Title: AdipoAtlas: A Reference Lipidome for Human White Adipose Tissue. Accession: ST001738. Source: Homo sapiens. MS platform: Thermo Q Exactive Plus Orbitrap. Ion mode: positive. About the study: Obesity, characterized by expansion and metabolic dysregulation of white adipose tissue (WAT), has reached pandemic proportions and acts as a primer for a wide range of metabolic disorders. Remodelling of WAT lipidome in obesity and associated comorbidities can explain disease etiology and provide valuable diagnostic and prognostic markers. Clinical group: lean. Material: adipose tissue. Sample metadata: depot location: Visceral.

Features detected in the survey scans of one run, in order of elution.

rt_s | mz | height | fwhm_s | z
655 | 149.023 | 1.7e6 | 78 | -
655 | 658.449 | 7.2e5 | 14 | 3
655 | 603.426 | 6.8e5 | 8 | 2
655 | 571.429 | 6.3e5 | 9 | 2
657 | 338.341 | 8.0e5 | 10 | 1
657 | 643.774 | 8.8e5 | 16 | 3
658 | 214.085 | 1.2e6 | 5 | -
658 | 114.092 | 1.2e6 | 25 | -
659 | 141.000 | 3.9e6 | 7 | -
659 | 214.084 | 1.3e6 | 11 | -
659 | 160.023 | 5.6e5 | 73 | -
660 | 214.085 | 1.1e6 | 6 | -
660 | 644.442 | 6.6e5 | 13 | -
661 | 549.417 | 6.0e5 | 8 | 2
661 | 512.395 | 1.4e6 | 10 | -
661 | 629.098 | 1.4e6 | 12 | -
661 | 517.350 | 6.3e5 | 11 | -
662 | 141.000 | 3.9e6 | 4 | -
662 | 214.095 | 1.1e6 | 12 | -
662 | 105.954 | 7.0e5 | 102 | -
662 | 236.071 | 5.8e5 | 8 | 1
663 | 118.065 | 2.1e6 | 6 | -
663 | 629.433 | 1.2e6 | 15 | 1
663 | 581.413 | 1.1e6 | 7 | 2
664 | 114.092 | 1.3e6 | 8 | -
664 | 164.013 | 9.0e5 | 138 | -
664 | 629.767 | 7.0e5 | 15 | -
664 | 199.189 | 1.6e6 | 51 | -
665 | 527.403 | 7.2e5 | 8 | 2
667 | 125.986 | 1.2e6 | 41 | -
668 | 159.011 | 1.2e6 | 63 | -
668 | 223.096 | 7.4e5 | 32 | -
669 | 141.000 | 4.3e6 | 5 | -
669 | 600.082 | 1.4e6 | 17 | -
670 | 102.092 | 3.2e6 | 25 | -
670 | 614.423 | 1.5e6 | 14 | 3
670 | 505.389 | 7.4e5 | 9 | 2
670 | 542.432 | 1.8e6 | 11 | 1
671 | 559.400 | 1.1e6 | 8 | 2
671 | 485.360 | 8.7e5 | 15 | 1
672 | 463.378 | 4.5e6 | 12 | 1
672 | 118.065 | 2.2e6 | 12 | -
672 | 600.416 | 9.2e5 | 12 | -
673 | 114.092 | 1.2e6 | 3 | -
673 | 103.956 | 1.7e6 | 90 | -
673 | 581.392 | 1.6e6 | 9 | 1
673 | 214.084 | 1.2e6 | 11 | -
673 | 159.030 | 9.6e5 | 13 | -
674 | 599.747 | 1.4e6 | 15 | 1
674 | 312.326 | 6.5e5 | 12 | 1
674 | 214.095 | 1.1e6 | 18 | -
674 | 483.376 | 6.6e5 | 9 | 2
675 | 585.407 | 1.1e6 | 17 | 1
676 | 324.326 | 1.5e6 | 11 | 1
677 | 868.591 | 7.3e5 | 14 | 2
679 | 114.092 | 1.3e6 | 11 | -
679 | 585.741 | 7.6e5 | 16 | -
680 | 585.072 | 1.4e6 | 15 | -
680 | 537.387 | 1.1e6 | 9 | 2
680 | 570.397 | 9.9e5 | 11 | -
680 | 501.355 | 9.0e5 | 10 | -
680 | 461.363 | 6.4e5 | 10 | 2
680 | 539.403 | 5.7e5 | 9 | 2
681 | 847.581 | 5.9e5 | 13 | 1
683 | 433.331 | 1.2e6 | 9 | 1
683 | 846.578 | 1.1e6 | 17 | 2
683 | 177.055 | 1.5e6 | 106 | -
683 | 570.731 | 9.6e5 | 12 | -
683 | 356.909 | 6.0e5 | 106 | -
684 | 121.966 | 8.4e5 | 127 | -
685 | 214.084 | 1.3e6 | 9 | -
687 | 141.000 | 3.8e6 | 6 | -
688 | 223.096 | 7.8e5 | 10 | -
688 | 824.565 | 1.3e6 | 16 | 2
688 | 515.374 | 8.5e5 | 9 | 2
689 | 164.920 | 8.6e5 | 355 | -
690 | 517.390 | 6.6e5 | 7 | 2
690 | 803.053 | 1.4e6 | 16 | 1
690 | 457.329 | 5.9e5 | 10 | -
691 | 803.555 | 5.9e5 | 17 | 1
691 | 146.980 | 5.0e6 | 88 | -
691 | 102.092 | 3.5e6 | 20 | -
691 | 435.347 | 6.4e5 | 9 | 1
692 | 141.000 | 3.9e6 | 6 | -
692 | 219.174 | 1.3e6 | 10 | 1
693 | 288.922 | 1.7e6 | 107 | 1
693 | 214.084 | 1.1e6 | 13 | -
694 | 802.552 | 1.5e6 | 17 | -
694 | 781.542 | 5.6e5 | 19 | -
695 | 223.096 | 7.1e5 | 2 | -
696 | 118.065 | 2.2e6 | 22 | -
697 | 159.030 | 7.6e5 | 9 | -
698 | 550.412 | 9.4e5 | 10 | -
699 | 780.538 | 1.4e6 | 16 | 2
700 | 549.409 | 2.3e6 | 10 | -
701 | 336.326 | 6.9e5 | 13 | 1
702 | 103.956 | 1.5e6 | 32 | -
702 | 141.000 | 4.3e6 | 18 | 1
702 | 214.084 | 1.3e6 | 12 | -
702 | 220.934 | 1.1e6 | 109 | -
703 | 118.065 | 2.1e6 | 3 | -
703 | 214.085 | 1.3e6 | 6 | -
703 | 159.011 | 1.2e6 | 34 | -
703 | 759.027 | 1.0e6 | 20 | -
704 | 441.297 | 8.7e5 | 20 | -
704 | 758.525 | 1.3e6 | 18 | 1
704 | 223.096 | 8.1e5 | 17 | -
704 | 391.288 | 5.6e5 | 7 | -
705 | 456.383 | 5.7e5 | 9 | -
705 | 159.011 | 1.3e6 | 12 | -
706 | 502.344 | 6.2e5 | 10 | 1
706 | 118.065 | 2.1e6 | 3 | -
706 | 432.300 | 6.5e5 | 10 | -
707 | 102.092 | 3.3e6 | 5 | -
707 | 298.310 | 1.1e6 | 10 | -
708 | 223.133 | 1.4e6 | 10 | 1
708 | 203.143 | 9.0e5 | 9 | -
709 | 118.065 | 2.1e6 | 4 | -
709 | 177.055 | 1.3e6 | 3 | -
709 | 736.512 | 1.2e6 | 15 | -
709 | 410.318 | 1.0e6 | 11 | -
709 | 133.065 | 9.2e5 | 9 | 1
709 | 363.268 | 8.9e5 | 9 | 1
710 | 214.084 | 1.2e6 | 8 | -
711 | 877.793 | 4.6e6 | 8 | 1
711 | 466.366 | 4.0e6 | 12 | 1
711 | 102.092 | 2.7e6 | 4 | -
711 | 312.326 | 2.3e6 | 14 | 1
711 | 737.014 | 1.0e6 | 16 | -
711 | 410.399 | 8.1e5 | 9 | 1
711 | 937.579 | 5.8e5 | 8 | 1
712 | 177.055 | 1.5e6 | 3 | -
712 | 587.386 | 6.0e5 | 12 | -
712 | 714.499 | 1.1e6 | 15 | 2
713 | 214.085 | 9.9e5 | 6 | -
714 | 212.074 | 1.9e6 | 29 | -
715 | 214.084 | 1.0e6 | 6 | -
716 | 102.092 | 2.4e6 | 3 | -
716 | 114.092 | 1.2e6 | 5 | -
717 | 118.065 | 2.1e6 | 7 | -
718 | 159.030 | 8.0e5 | 11 | -
719 | 692.988 | 6.7e5 | 18 | -
719 | 102.092 | 3.1e6 | 13 | -
719 | 199.189 | 1.7e6 | 11 | -
719 | 223.096 | 8.2e5 | 13 | -
720 | 214.084 | 1.4e6 | 12 | -
721 | 692.486 | 7.3e5 | 19 | -
722 | 939.595 | 3.2e6 | 8 | 1
723 | 934.639 | 4.3e6 | 8 | 1
723 | 955.569 | 3.0e6 | 8 | 1
723 | 427.357 | 1.2e6 | 13 | -
723 | 461.329 | 5.6e5 | 10 | 1
724 | 467.349 | 6.6e5 | 11 | 1
724 | 146.980 | 4.8e6 | 33 | -
725 | 159.011 | 1.3e6 | 12 | -
725 | 177.055 | 1.6e6 | 11 | -
726 | 149.023 | 1.8e6 | 13 | -
726 | 670.473 | 5.5e5 | 17 | -
727 | 118.065 | 2.1e6 | 7 | -
727 | 214.084 | 1.2e6 | 15 | -
729 | 367.318 | 2.1e6 | 8 | 1
729 | 105.954 | 6.8e5 | 17 | -
729 | 141.000 | 4.0e6 | 10 | -
729 | 118.065 | 2.4e6 | 18 | -
729 | 159.011 | 1.2e6 | 2 | -
731 | 339.333 | 8.7e5 | 4 | -
732 | 146.980 | 3.7e6 | 8 | -
732 | 215.096 | 6.4e5 | 4 | -
733 | 339.340 | 4.3e6 | 4 | -
733 | 322.318 | 1.6e6 | 11 | 1
733 | 114.092 | 1.5e6 | 21 | 1
733 | 338.325 | 2.3e6 | 4 | 1
733 | 419.315 | 2.0e6 | 51 | 1
733 | 339.334 | 1.4e6 | 5 | -
733 | 338.318 | 1.0e6 | 4 | -
733 | 318.228 | 6.1e5 | 10 | -
733 | 109.101 | 6.0e5 | 10 | -
734 | 338.138 | 9.5e5 | 11 | -
734 | 303.304 | 9.3e5 | 5 | -
734 | 355.368 | 2.2e6 | 11 | 1
735 | 422.294 | 7.2e5 | 13 | 1
735 | 141.000 | 4.1e6 | 4 | -
735 | 338.358 | 1.6e6 | 10 | 1
735 | 339.356 | 1.3e6 | 11 | -
735 | 214.095 | 1.3e6 | 90 | -
735 | 337.511 | 1.1e6 | 12 | -
735 | 339.172 | 9.5e5 | 11 | -
735 | 551.424 | 7.9e5 | 12 | 1
736 | 376.297 | 3.3e6 | 18 | 1
736 | 303.304 | 1.1e6 | 6 | -
736 | 338.543 | 1.0e6 | 10 | -
736 | 579.374 | 7.1e5 | 7 | -
736 | 697.657 | 6.0e5 | 8 | 1
736 | 656.509 | 5.6e5 | 14 | -
736 | 226.216 | 6.0e5 | 11 | -
737 | 557.392 | 5.4e6 | 10 | -
737 | 282.279 | 6.8e5 | 7 | -
738 | 141.000 | 3.9e6 | 5 | -
738 | 338.351 | 4.7e6 | 12 | -
738 | 447.383 | 1.4e6 | 11 | 1
738 | 171.149 | 7.8e5 | 112 | -
739 | 558.396 | 2.3e6 | 9 | 1
739 | 210.058 | 9.5e5 | 8 | -
739 | 338.311 | 7.6e5 | 5 | -
739 | 668.127 | 7.5e5 | 3 | -
739 | 268.263 | 5.6e5 | 11 | -
739 | 338.332 | 5.7e6 | 9 | -
739 | 480.404 | 1.0e6 | 12 | 1
739 | 653.452 | 7.6e5 | 11 | -
740 | 214.084 | 1.1e6 | 8 | -
740 | 160.023 | 6.4e5 | 3 | -
740 | 232.119 | 8.5e5 | 123 | -
741 | 653.786 | 6.7e5 | 7 | -
742 | 339.340 | 2.0e6 | 6 | -
742 | 199.189 | 1.8e6 | 16 | -
743 | 214.085 | 1.0e6 | 3 | -
743 | 638.776 | 9.1e5 | 14 | -
744 | 141.000 | 3.9e6 | 3 | -
744 | 214.085 | 1.3e6 | 4 | -
744 | 617.442 | 5.9e5 | 10 | 2
744 | 125.986 | 1.2e6 | 33 | -
744 | 445.328 | 7.6e5 | 9 | 1
744 | 653.117 | 6.3e5 | 6 | 1
746 | 149.023 | 1.8e6 | 73 | -
746 | 199.189 | 1.6e6 | 26 | -
746 | 102.092 | 3.3e6 | 4 | -
746 | 164.013 | 9.6e5 | 111 | -
747 | 141.000 | 4.0e6 | 5 | -
747 | 118.065 | 2.1e6 | 3 | -
748 | 214.084 | 1.3e6 | 11 | -
748 | 102.092 | 3.1e6 | 5 | -
748 | 605.390 | 3.0e6 | 9 | 1
748 | 177.055 | 1.7e6 | 20 | -
748 | 223.096 | 8.6e5 | 38 | -
748 | 492.402 | 6.5e5 | 10 | 1
749 | 638.442 | 7.5e5 | 15 | -
749 | 470.420 | 6.5e5 | 12 | -
750 | 146.980 | 4.8e6 | 47 | -
750 | 283.205 | 2.4e6 | 20 | 2
751 | 595.429 | 7.2e5 | 9 | 2
751 | 445.367 | 2.7e6 | 10 | 1
751 | 485.360 | 2.4e6 | 11 | 1
751 | 623.767 | 1.0e6 | 16 | 3
752 | 442.425 | 1.0e6 | 10 | 1
752 | 118.065 | 2.2e6 | 11 | -
752 | 624.435 | 6.1e5 | 11 | -
753 | 177.055 | 1.6e6 | 14 | -
753 | 424.333 | 1.0e6 | 12 | 1
754 | 609.091 | 9.1e5 | 15 | 3
754 | 464.407 | 6.4e5 | 10 | -
755 | 102.092 | 3.5e6 | 29 | -
756 | 214.084 | 1.2e6 | 12 | -
758 | 165.091 | 8.6e5 | 11 | 1
760 | 587.386 | 2.2e6 | 21 | 1
760 | 976.650 | 1.6e6 | 8 | 1
760 | 488.394 | 6.4e5 | 10 | 1
760 | 429.373 | 5.7e5 | 10 | -
760 | 118.065 | 2.2e6 | 6 | -
760 | 214.084 | 1.3e6 | 7 | -
760 | 981.605 | 7.0e5 | 8 | 1
761 | 997.579 | 7.3e5 | 8 | 1
761 | 463.378 | 2.0e6 | 12 | 1
761 | 480.405 | 1.2e6 | 10 | 1
761 | 573.416 | 8.5e5 | 10 | -
763 | 220.934 | 1.1e6 | 168 | -
763 | 568.427 | 6.1e5 | 10 | 1
763 | 105.954 | 7.4e5 | 70 | -
764 | 103.956 | 1.6e6 | 79 | -
764 | 594.416 | 8.8e5 | 13 | 3
764 | 158.964 | 7.0e5 | 59 | -
764 | 141.000 | 4.7e6 | 12 | -
765 | 121.966 | 7.3e5 | 20 | -
766 | 861.095 | 6.2e5 | 14 | 1
766 | 580.075 | 5.6e5 | 15 | 3
767 | 118.065 | 2.1e6 | 5 | -
769 | 551.403 | 8.2e5 | 8 | 2
769 | 860.593 | 6.0e5 | 15 | -
770 | 579.740 | 6.4e5 | 15 | 1
770 | 214.084 | 1.3e6 | 12 | -
771 | 118.065 | 2.2e6 | 3 | -
771 | 838.580 | 7.5e5 | 17 | 2
773 | 223.096 | 8.4e5 | 9 | -
773 | 806.562 | 3.3e6 | 10 | -
773 | 737.481 | 9.7e5 | 13 | 1
774 | 828.543 | 5.2e6 | 9 | 1
774 | 669.494 | 4.7e6 | 11 | 1
774 | 184.073 | 1.2e6 | 8 | -
775 | 807.565 | 1.7e6 | 11 | 1
775 | 214.084 | 1.5e6 | 7 | -
776 | 118.065 | 2.0e6 | 17 | -
776 | 160.023 | 6.0e5 | 44 | -
777 | 184.073 | 1.0e6 | 3 | -
777 | 830.550 | 7.6e5 | 8 | -
777 | 419.352 | 4.0e6 | 11 | 1
777 | 816.567 | 8.8e5 | 13 | 2
777 | 529.390 | 6.1e5 | 10 | 2
779 | 184.073 | 6.9e5 | 7 | -
780 | 366.373 | 5.4e5 | 11 | 1
781 | 141.000 | 4.4e6 | 13 | -
782 | 794.554 | 8.5e5 | 16 | 2
782 | 223.096 | 8.4e5 | 12 | -
785 | 214.084 | 1.3e6 | 9 | -
787 | 405.303 | 6.9e5 | 10 | -
788 | 141.000 | 3.9e6 | 4 | -
789 | 772.541 | 9.4e5 | 17 | -
789 | 223.096 | 7.1e5 | 2 | -
790 | 141.000 | 4.0e6 | 2 | -
790 | 773.043 | 6.8e5 | 17 | 2
791 | 473.360 | 1.5e6 | 16 | -
792 | 352.357 | 9.7e5 | 11 | -
792 | 141.000 | 3.7e6 | 4 | -
792 | 223.096 | 8.3e5 | 4 | -
793 | 199.189 | 1.5e6 | 7 | -
794 | 118.065 | 2.2e6 | 9 | -
795 | 214.084 | 1.3e6 | 12 | -
795 | 125.986 | 1.1e6 | 61 | -
796 | 383.331 | 1.0e6 | 15 | -
797 | 121.966 | 7.5e5 | 30 | -
797 | 145.985 | 5.8e5 | 227 | -
797 | 214.095 | 1.3e6 | 21 | -
797 | 165.091 | 8.1e5 | 4 | -
798 | 682.465 | 1.5e6 | 11 | 1
798 | 646.516 | 8.4e5 | 10 | -
798 | 750.528 | 7.2e5 | 19 | 2
799 | 626.499 | 1.5e6 | 10 | -
799 | 121.966 | 7.8e5 | 5 | -
800 | 141.000 | 4.1e6 | 5 | -
801 | 915.740 | 9.1e5 | 9 | 1
802 | 627.502 | 7.2e5 | 9 | -
802 | 102.092 | 4.0e6 | 13 | -
802 | 165.091 | 1.5e6 | 10 | 1
802 | 463.378 | 1.3e6 | 12 | 1
803 | 159.030 | 1.0e6 | 32 | -
803 | 492.441 | 2.7e6 | 11 | 1
803 | 728.515 | 6.9e5 | 15 | 2
804 | 485.339 | 1.9e6 | 17 | 1
804 | 480.405 | 5.6e5 | 12 | -
804 | 121.966 | 7.2e5 | 5 | -
805 | 118.065 | 2.2e6 | 2 | -
805 | 199.189 | 1.6e6 | 4 | 1
805 | 214.084 | 1.4e6 | 16 | -
806 | 141.000 | 4.1e6 | 8 | -
806 | 431.352 | 2.7e6 | 12 | 1
806 | 114.092 | 1.4e6 | 9 | -
806 | 223.096 | 9.0e5 | 13 | -
807 | 102.092 | 3.5e6 | 5 | -
807 | 214.095 | 1.1e6 | 16 | -
808 | 177.055 | 1.8e6 | 56 | -
808 | 164.013 | 9.6e5 | 22 | 1
809 | 477.394 | 6.7e5 | 13 | 1
811 | 149.023 | 1.7e6 | 10 | -
811 | 419.352 | 1.2e6 | 19 | -
812 | 118.065 | 2.2e6 | 7 | -
812 | 670.467 | 7.8e5 | 10 | -
814 | 141.000 | 4.4e6 | 8 | -
814 | 214.095 | 1.4e6 | 11 | -
814 | 160.023 | 7.2e5 | 60 | -
814 | 236.071 | 6.7e5 | 20 | 1
814 | 118.065 | 2.1e6 | 6 | -
815 | 214.084 | 1.5e6 | 11 | -
815 | 103.956 | 1.5e6 | 14 | -
816 | 489.441 | 1.4e6 | 10 | 1
816 | 223.096 | 8.8e5 | 9 | -
816 | 447.383 | 4.4e6 | 21 | -
816 | 511.423 | 6.5e5 | 10 | -
819 | 441.301 | 6.5e5 | 10 | 1
820 | 419.319 | 1.5e6 | 11 | 1
821 | 100.076 | 5.8e6 | 3 | -
822 | 223.096 | 8.6e5 | 7 | -
822 | 121.966 | 7.8e5 | 55 | -
822 | 141.000 | 4.5e6 | 3 | -
822 | 212.074 | 2.0e6 | 115 | -
822 | 149.023 | 1.8e6 | 52 | -
822 | 103.956 | 1.6e6 | 19 | -
822 | 214.084 | 1.5e6 | 18 | -
823 | 448.386 | 1.4e6 | 21 | -
825 | 216.923 | 8.9e5 | 111 | -
825 | 223.096 | 8.9e5 | 9 | -
825 | 288.922 | 1.8e6 | 211 | -
825 | 164.013 | 9.9e5 | 24 | -
826 | 141.000 | 4.1e6 | 3 | -
826 | 146.980 | 5.0e6 | 44 | -
826 | 424.897 | 5.7e5 | 150 | -
829 | 226.951 | 2.9e6 | 183 | -
829 | 433.365 | 8.6e5 | 9 | 1
829 | 411.383 | 6.2e5 | 11 | 1
831 | 479.371 | 7.2e5 | 11 | -
831 | 356.909 | 6.4e5 | 119 | -
834 | 223.096 | 9.3e5 | 5 | -
834 | 177.055 | 1.9e6 | 16 | -
834 | 214.095 | 1.2e6 | 15 | -
834 | 425.339 | 5.6e5 | 12 | 1
836 | 146.980 | 4.7e6 | 12 | -
837 | 105.954 | 7.1e5 | 59 | -
839 | 214.084 | 1.4e6 | 16 | -
839 | 177.055 | 1.7e6 | 4 | -
839 | 421.365 | 6.2e5 | 12 | -
840 | 141.000 | 4.0e6 | 4 | -
841 | 585.424 | 2.1e6 | 10 | 1
841 | 607.405 | 5.5e5 | 8 | 1
